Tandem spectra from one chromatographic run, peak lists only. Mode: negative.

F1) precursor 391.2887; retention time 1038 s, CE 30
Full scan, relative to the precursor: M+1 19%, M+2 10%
76.969 : 26
88.055 : 13
94.979 : 20
266.987 : 100
286.993 : 28
304.984 : 14
327.239 : 20
331.000 : 13

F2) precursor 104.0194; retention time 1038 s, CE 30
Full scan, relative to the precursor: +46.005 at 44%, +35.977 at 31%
56.052 : 82
63.190 : 72
72.958 : 100
77.620 : 92
81.694 : 77

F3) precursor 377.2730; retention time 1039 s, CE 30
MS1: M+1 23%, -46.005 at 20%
246.863 : 50
292.979 : 100
316.982 : 92
336.992 : 69

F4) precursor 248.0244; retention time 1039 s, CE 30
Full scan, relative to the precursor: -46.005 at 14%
87.005 : 10
102.004 : 13
103.000 : 31
112.985 : 27
117.016 : 10
136.908 : 10
173.027 : 20
174.024 : 95
175.019 : 43
176.997 : 20
180.988 : 12
184.001 : 34
201.021 : 20
202.019 : 100
203.015 : 71
209.002 : 19
217.036 : 14
218.031 : 19
219.027 : 20
220.029 : 15
226.995 : 12
228.990 : 25

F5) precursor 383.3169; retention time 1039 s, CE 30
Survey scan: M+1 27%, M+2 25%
69.904 : 2
321.318 : 36
322.321 : 3
355.233 : 2
365.304 : 30
366.312 : 4
383.315 : 100

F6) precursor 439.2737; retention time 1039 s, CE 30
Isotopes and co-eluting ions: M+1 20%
70.898 : 1
96.958 : 3
154.124 : 1
252.001 : 1
358.990 : 1
378.981 : 1
439.277 : 100

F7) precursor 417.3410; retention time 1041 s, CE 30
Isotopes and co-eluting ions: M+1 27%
76.969 : 7
90.932 : 10
94.979 : 16
131.015 : 14
133.031 : 5
149.027 : 100
248.992 : 7
345.248 : 24
356.979 : 6
373.191 : 4
376.988 : 7

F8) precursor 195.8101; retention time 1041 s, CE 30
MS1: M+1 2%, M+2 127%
130.991 : 29
160.840 : 96
164.835 : 8
195.810 : 100

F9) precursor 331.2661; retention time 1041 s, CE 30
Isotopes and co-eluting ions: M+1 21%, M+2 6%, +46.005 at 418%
269.249 : 100
270.253 : 10
290.987 : 7
310.993 : 4
313.037 : 5
314.032 : 4
331.270 : 27

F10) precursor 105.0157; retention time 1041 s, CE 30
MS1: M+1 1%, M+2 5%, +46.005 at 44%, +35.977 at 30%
53.928 : 26
55.664 : 25
69.777 : 100
75.007 : 26
97.715 : 30

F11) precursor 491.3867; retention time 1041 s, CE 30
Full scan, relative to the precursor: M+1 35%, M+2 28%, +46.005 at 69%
55.057 : 17
97.025 : 16
155.052 : 19
223.852 : 18
307.000 : 22
340.230 : 21
366.979 : 21
491.382 : 100

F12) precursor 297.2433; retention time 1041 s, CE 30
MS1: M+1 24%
59.012 : 3
68.994 : 2
72.958 : 2
111.043 : 1
112.984 : 4
146.853 : 1
188.810 : 2
216.990 : 2
228.990 : 3
253.253 : 8
256.983 : 6
269.249 : 3
276.993 : 4
279.236 : 3
297.244 : 100

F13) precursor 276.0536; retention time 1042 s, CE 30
129.020 : 6
130.015 : 76
131.012 : 100
144.031 : 38
145.028 : 51
192.987 : 16
231.048 : 5
232.047 : 25
233.043 : 18
234.185 : 15
244.026 : 6
258.042 : 9
259.043 : 4
276.054 : 8

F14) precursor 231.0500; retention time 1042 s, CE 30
72.958 : 3
86.008 : 5
87.005 : 6
99.924 : 7
100.025 : 4
101.021 : 3
102.004 : 3
115.919 : 5
125.023 : 2
166.992 : 3
171.005 : 3
182.988 : 5
187.871 : 9
190.991 : 10
210.999 : 8
231.052 : 100

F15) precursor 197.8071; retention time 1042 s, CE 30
160.840 : 32
162.838 : 85
197.808 : 100

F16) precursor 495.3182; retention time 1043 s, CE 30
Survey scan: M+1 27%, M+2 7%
431.300 : 100
432.305 : 21
449.314 : 97
450.318 : 19

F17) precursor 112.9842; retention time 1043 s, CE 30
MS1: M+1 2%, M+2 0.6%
68.994 : 100
70.978 : 8

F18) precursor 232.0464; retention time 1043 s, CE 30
61.044 : 1
85.012 : 1
86.008 : 3
87.005 : 5
99.924 : 3
100.025 : 1
101.021 : 3
102.004 : 3
103.000 : 2
115.919 : 3
116.927 : 1
130.991 : 1
144.922 : 1
187.043 : 1
187.871 : 3
190.991 : 2
192.992 : 1
210.999 : 2
232.047 : 100

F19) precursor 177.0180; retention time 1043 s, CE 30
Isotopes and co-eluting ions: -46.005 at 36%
58.957 : 7
62.987 : 9
87.005 : 12
88.007 : 7
92.995 : 91
100.890 : 7
102.004 : 12
113.001 : 100
130.017 : 16
131.013 : 54
132.012 : 58
141.867 : 24
147.008 : 9
177.017 : 51

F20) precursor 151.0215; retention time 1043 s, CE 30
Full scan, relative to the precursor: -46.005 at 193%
58.993 : 6
102.999 : 10
104.020 : 22
105.016 : 100
112.901 : 7
130.015 : 15
131.012 : 40
141.133 : 6

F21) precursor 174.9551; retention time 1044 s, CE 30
111.005 : 7
118.965 : 6
146.961 : 100
154.992 : 13
160.976 : 11
174.956 : 9

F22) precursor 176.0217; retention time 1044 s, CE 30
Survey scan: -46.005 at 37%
92.995 : 49
113.001 : 39
118.965 : 15
130.017 : 13
131.014 : 18
146.011 : 7
146.961 : 100
154.991 : 18
157.977 : 7
160.976 : 9
176.021 : 28

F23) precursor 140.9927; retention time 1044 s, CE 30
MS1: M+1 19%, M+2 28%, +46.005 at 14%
52.820 : 88
57.287 : 97
69.880 : 87
77.065 : 86
87.780 : 88
112.448 : 98
119.764 : 100

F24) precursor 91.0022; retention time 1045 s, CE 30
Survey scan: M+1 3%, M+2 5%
57.894 : 12
59.567 : 14
69.705 : 100
72.537 : 11

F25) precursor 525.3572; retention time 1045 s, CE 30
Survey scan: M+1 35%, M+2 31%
51.944 : 35
57.947 : 37
314.217 : 35
434.685 : 32
457.371 : 100
459.718 : 35

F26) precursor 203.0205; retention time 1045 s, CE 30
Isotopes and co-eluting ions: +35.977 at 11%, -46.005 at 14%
129.020 : 6
130.017 : 18
157.015 : 34
158.011 : 100

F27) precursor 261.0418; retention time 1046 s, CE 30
129.020 : 28
130.017 : 100
131.012 : 65
217.036 : 17
218.031 : 25
243.031 : 9
244.029 : 8
261.043 : 10

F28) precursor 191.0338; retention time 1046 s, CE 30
58.993 : 6
87.924 : 5
102.947 : 100
103.919 : 5
146.937 : 35
160.840 : 8
170.985 : 5

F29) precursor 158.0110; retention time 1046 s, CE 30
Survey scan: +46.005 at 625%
68.994 : 5
86.993 : 7
92.995 : 5
102.988 : 10
113.059 : 5
114.987 : 16
129.020 : 11
130.015 : 98
131.012 : 100
144.999 : 6
158.010 : 25

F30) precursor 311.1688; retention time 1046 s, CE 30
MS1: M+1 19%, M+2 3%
183.010 : 1
311.169 : 100

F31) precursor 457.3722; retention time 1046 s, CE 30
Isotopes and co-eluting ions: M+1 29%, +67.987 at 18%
295.247 : 7
313.258 : 16
331.269 : 22
367.306 : 10
385.316 : 60
386.315 : 7
457.371 : 100

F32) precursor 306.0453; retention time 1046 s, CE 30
72.960 : 9
94.994 : 9
130.015 : 20
131.012 : 28
145.028 : 16
173.027 : 25
174.024 : 92
175.019 : 100
181.006 : 10
216.987 : 12
220.983 : 12
233.151 : 8
234.184 : 19
243.031 : 9
244.029 : 12
244.983 : 10
262.039 : 26
264.992 : 21
266.988 : 48
287.039 : 12
288.034 : 79
289.033 : 22

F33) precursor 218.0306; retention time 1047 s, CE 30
86.008 : 3
87.005 : 7
88.007 : 1
135.006 : 1
144.031 : 9
145.028 : 8
171.030 : 3
172.027 : 24
173.022 : 28
198.982 : 1
200.019 : 3
218.031 : 100

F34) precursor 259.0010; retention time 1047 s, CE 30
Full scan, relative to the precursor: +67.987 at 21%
59.981 : 6
102.947 : 36
125.068 : 7
128.023 : 15
129.020 : 100
130.016 : 73
131.012 : 6
135.095 : 6
146.937 : 87
154.991 : 39
174.997 : 83
190.926 : 6
192.990 : 18
195.004 : 15
198.982 : 7
216.038 : 21
217.033 : 20
218.987 : 15
230.985 : 10
238.992 : 17
242.035 : 12
259.003 : 12

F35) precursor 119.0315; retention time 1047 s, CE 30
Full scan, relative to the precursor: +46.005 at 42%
52.612 : 100
73.293 : 75
73.707 : 77
75.387 : 90
84.158 : 83
112.077 : 89

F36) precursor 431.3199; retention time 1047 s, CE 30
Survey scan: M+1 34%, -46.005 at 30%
56.915 : 45
84.011 : 54
259.106 : 57
260.860 : 47
265.009 : 52
287.012 : 100
350.991 : 80
370.992 : 56
390.980 : 76
410.987 : 55

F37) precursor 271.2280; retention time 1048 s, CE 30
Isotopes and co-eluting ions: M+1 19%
57.022 : 3
59.013 : 67
76.958 : 3
147.005 : 4
186.997 : 8
190.218 : 3
190.991 : 4
196.057 : 4
204.988 : 8
207.007 : 4
210.999 : 8
225.221 : 17
231.005 : 6
250.994 : 6
271.229 : 100

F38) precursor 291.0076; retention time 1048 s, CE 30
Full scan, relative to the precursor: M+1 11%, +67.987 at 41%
56.993 : 7
71.931 : 14
130.017 : 20
131.012 : 71
144.031 : 36
145.028 : 100
159.044 : 17
166.992 : 13
186.997 : 96
204.988 : 10
207.005 : 40
210.999 : 9
230.988 : 10
245.027 : 7
246.063 : 14
247.058 : 13
250.994 : 8
268.275 : 7
270.980 : 16

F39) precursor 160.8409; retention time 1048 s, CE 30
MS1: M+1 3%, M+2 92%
72.956 : 1
87.006 : 2
99.043 : 1
101.023 : 1
105.016 : 2
115.988 : 1
116.927 : 3
130.015 : 1
131.983 : 2
132.980 : 5
140.996 : 1
158.936 : 1
160.840 : 100

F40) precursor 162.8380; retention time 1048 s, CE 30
70.057 : 5
89.003 : 3
92.995 : 2
118.992 : 15
130.015 : 1
131.012 : 2
142.991 : 5
144.031 : 1
154.095 : 1
162.838 : 100

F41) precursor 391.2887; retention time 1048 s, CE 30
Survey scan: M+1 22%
52.999 : 15
76.969 : 31
94.979 : 34
172.049 : 14
212.155 : 16
255.234 : 15
266.987 : 100
286.993 : 58
304.984 : 22
327.239 : 35
330.983 : 16
351.434 : 18

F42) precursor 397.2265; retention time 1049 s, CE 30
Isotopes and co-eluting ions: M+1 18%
96.958 : 6
233.003 : 1
316.987 : 1
336.998 : 1
356.979 : 2
376.988 : 1
397.228 : 100

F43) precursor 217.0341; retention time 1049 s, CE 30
86.009 : 5
87.005 : 5
113.003 : 2
133.009 : 2
143.035 : 4
144.031 : 14
152.996 : 3
171.030 : 14
172.027 : 46
197.003 : 3
199.022 : 2
200.019 : 3
217.033 : 100

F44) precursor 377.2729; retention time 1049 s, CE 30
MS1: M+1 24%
75.979 : 35
105.852 : 36
137.107 : 37
168.009 : 38
292.984 : 100
316.982 : 93
330.988 : 39
336.992 : 41

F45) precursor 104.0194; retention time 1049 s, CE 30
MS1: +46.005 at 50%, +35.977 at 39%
69.743 : 100
78.301 : 20
87.857 : 19
97.716 : 32

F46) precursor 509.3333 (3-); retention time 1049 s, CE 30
431.301 : 71
463.328 : 100
464.333 : 16
468.999 : 5

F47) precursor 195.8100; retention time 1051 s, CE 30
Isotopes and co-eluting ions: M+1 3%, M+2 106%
130.991 : 23
160.840 : 100
164.835 : 5
195.810 : 97

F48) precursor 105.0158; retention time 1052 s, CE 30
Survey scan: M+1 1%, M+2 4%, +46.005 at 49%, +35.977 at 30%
60.332 : 39
66.027 : 34
71.242 : 100
79.056 : 34
87.342 : 34
100.686 : 36

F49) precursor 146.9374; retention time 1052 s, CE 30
58.159 : 35
87.924 : 50
102.947 : 100

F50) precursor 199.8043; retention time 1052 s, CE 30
111.021 : 2
114.999 : 2
119.842 : 2
131.012 : 2
135.006 : 4
162.838 : 48
163.838 : 2
164.835 : 46
178.993 : 4
180.990 : 5
199.805 : 100

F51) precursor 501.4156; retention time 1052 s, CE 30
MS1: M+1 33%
145.028 : 24
198.173 : 27
210.133 : 20
224.997 : 26
233.879 : 25
337.009 : 31
374.020 : 23
381.110 : 100
421.079 : 23
457.148 : 92
458.151 : 65

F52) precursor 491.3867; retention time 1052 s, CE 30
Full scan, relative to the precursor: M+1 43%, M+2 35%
76.969 : 47
79.892 : 42
98.013 : 44
160.809 : 40
170.044 : 43
366.979 : 100
450.981 : 55
473.374 : 54

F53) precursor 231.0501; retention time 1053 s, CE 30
62.977 : 2
68.045 : 2
70.983 : 4
86.008 : 4
87.005 : 4
99.924 : 7
101.021 : 3
115.919 : 7
130.992 : 4
147.005 : 3
170.986 : 4
182.988 : 3
185.874 : 3
186.873 : 3
187.871 : 11
190.991 : 6
202.996 : 3
210.999 : 10
231.051 : 100

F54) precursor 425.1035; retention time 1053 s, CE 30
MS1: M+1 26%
381.110 : 100
382.114 : 10
425.107 : 44

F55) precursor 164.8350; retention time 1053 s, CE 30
60.887 : 3
78.957 : 3
87.058 : 3
89.003 : 5
96.968 : 13
103.001 : 4
119.817 : 3
121.028 : 12
125.243 : 4
136.930 : 5
142.362 : 3
144.031 : 6
145.028 : 10
147.044 : 7
149.008 : 6
164.835 : 100

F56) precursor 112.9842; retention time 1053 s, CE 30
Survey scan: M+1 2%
68.994 : 100
71.352 : 6
112.984 : 7

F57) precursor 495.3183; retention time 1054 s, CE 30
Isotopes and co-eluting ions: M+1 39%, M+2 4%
70.978 : 5
431.301 : 100
432.307 : 15
449.314 : 84
450.320 : 15

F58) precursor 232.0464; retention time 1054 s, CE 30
50.004 : 1
86.008 : 2
87.005 : 7
99.924 : 4
100.025 : 2
101.021 : 2
102.004 : 3
103.000 : 1
115.919 : 2
187.870 : 5
190.994 : 3
192.990 : 1
204.988 : 2
210.982 : 2
212.996 : 2
213.868 : 3
232.047 : 100

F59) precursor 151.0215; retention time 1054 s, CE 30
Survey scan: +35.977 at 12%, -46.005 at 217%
92.927 : 9
104.020 : 22
105.016 : 100
130.015 : 14
131.012 : 39

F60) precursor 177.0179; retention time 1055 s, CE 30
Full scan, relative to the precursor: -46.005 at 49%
62.987 : 12
87.005 : 10
87.966 : 8
89.003 : 9
92.995 : 100
102.004 : 11
113.001 : 100
130.015 : 17
131.013 : 38
132.012 : 58
141.867 : 46
146.011 : 9
147.008 : 10
156.991 : 12
177.017 : 49

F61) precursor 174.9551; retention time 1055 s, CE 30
111.005 : 6
118.965 : 10
146.961 : 100
154.991 : 15
160.976 : 12
174.956 : 15

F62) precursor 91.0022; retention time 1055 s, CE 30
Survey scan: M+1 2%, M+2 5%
55.797 : 26
69.924 : 100
82.140 : 29

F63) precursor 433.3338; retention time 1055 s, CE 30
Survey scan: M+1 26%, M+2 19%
59.012 : 1
288.991 : 1
308.994 : 1
343.232 : 1
352.983 : 1
371.331 : 1
372.986 : 1
415.328 : 1
433.331 : 100

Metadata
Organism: Homo sapiens
Acquired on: Agilent 6545 QTOF
This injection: strain: MDA-MB-231; genotype: KDM2B knockdown (shKDM2B); material: breast cancer cells; extract: 80% methanol; chromatography: Reversed phase; Agilent InfityLab Poroshell 120 SB-C18 (100 x 2.1mm, 2.7um)
Data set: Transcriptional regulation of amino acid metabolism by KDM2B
